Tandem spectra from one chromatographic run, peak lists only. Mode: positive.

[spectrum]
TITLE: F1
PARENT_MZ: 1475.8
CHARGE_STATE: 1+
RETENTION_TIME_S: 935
#m/z,RA
1447.8,241
1440.8,999
1439.8,246
1430.8,233
1376.8,295
1128.7,239
1108.6,704
1091.5,176
1073.5,199
994.5,971
977.5,300
976.5,306
966.5,236
883.5,159

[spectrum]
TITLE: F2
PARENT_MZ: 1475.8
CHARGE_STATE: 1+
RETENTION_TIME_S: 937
#m/z,RA
1447.8,232
1440.8,924
1439.8,243
1430.8,216
1429.8,155
1376.8,258
1128.7,239
1108.6,696
1091.5,193
1073.5,192
994.5,999
977.5,308
976.5,295
966.5,266

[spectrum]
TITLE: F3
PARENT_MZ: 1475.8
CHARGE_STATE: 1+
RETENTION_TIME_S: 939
#m/z,RA
1447.8,264
1441.8,509
1440.8,855
1439.8,205
1430.8,228
1376.8,208
1128.7,210
1109.6,238
1108.6,613
995.5,293
994.5,999
977.5,365
976.5,260
966.5,220

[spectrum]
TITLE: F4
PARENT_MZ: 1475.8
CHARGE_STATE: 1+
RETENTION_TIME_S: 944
#m/z,RA
1447.8,235
1441.8,507
1440.8,838
1431.8,202
1430.8,242
1376.8,230
1109.6,234
1108.6,566
1091.5,213
995.5,316
994.5,999
977.5,349
976.5,253
966.5,216

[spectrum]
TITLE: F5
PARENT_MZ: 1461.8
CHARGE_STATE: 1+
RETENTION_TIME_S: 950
#m/z,RA
1433.8,159
1427.8,357
1426.8,667
1425.8,222
1417.8,153
1081.5,231
1080.5,585
1063.5,248
1045.5,204
967.5,302
966.5,999
949.4,401
948.4,349
931.4,171

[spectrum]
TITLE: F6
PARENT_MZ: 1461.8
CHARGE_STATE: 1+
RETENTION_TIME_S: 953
#m/z,RA
1427.8,350
1426.8,659
1425.8,233
1416.8,155
1142.7,161
1081.5,228
1080.5,609
1063.5,250
1045.5,189
967.5,310
966.5,999
949.4,374
948.4,359
931.4,184

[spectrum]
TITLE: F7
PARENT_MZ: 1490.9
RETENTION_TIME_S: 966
#m/z,RA
1455.8,681
1454.8,946
1445.8,225
1444.8,260
1390.8,231
1142.7,211
1109.6,350
1108.6,710
1091.5,240
995.5,424
994.5,999
977.5,422
976.5,298
966.5,243

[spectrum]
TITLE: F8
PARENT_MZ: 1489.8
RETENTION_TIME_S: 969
#m/z,RA
1461.9,144
1454.8,999
1453.8,190
1444.8,142
1390.8,225
1142.7,173
1108.6,663
1091.5,177
1073.5,176
994.5,716
977.5,201
976.5,200
966.5,160
883.5,191

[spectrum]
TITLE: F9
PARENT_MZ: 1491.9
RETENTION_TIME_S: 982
#m/z,RA
1462.9,307
1456.8,380
1455.8,999
1454.8,262
1446.8,215
1445.8,270
1391.8,300
1143.7,254
1109.6,614
995.5,899
994.5,455
978.5,296
977.5,358
967.5,214

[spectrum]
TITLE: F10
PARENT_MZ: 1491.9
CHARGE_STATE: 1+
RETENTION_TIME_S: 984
#m/z,RA
1462.9,296
1456.8,355
1455.8,999
1454.8,261
1445.8,247
1391.8,276
1143.7,243
1109.6,582
1108.6,203
1092.5,195
995.5,871
994.5,425
978.5,278
977.5,333

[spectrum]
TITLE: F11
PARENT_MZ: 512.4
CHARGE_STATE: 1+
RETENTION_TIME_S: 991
#m/z,RA
398.3,999
397.3,87
370.3,58
332.0,94
294.3,236
268.1,38
221.4,486
202.2,72
202.1,270
202.0,67
196.8,49
196.7,157
196.7,43
196.6,50

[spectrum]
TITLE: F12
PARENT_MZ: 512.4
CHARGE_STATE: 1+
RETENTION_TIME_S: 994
#m/z,RA
398.3,999
397.3,69
370.3,61
332.0,129
294.3,269
221.3,728
202.2,121
202.1,404
202.0,122
196.8,73
196.8,45
196.7,245
196.7,56
196.6,77

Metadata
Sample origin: Actinomycetes
Study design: Actinomycete strains were extracted with different solvents and profiled by LC-MS/MS to mine peptides and other novel compounds. The design compares extracts of several strains and extraction fractions.
Data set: T ISH SEVEN STRAIN MODELLING
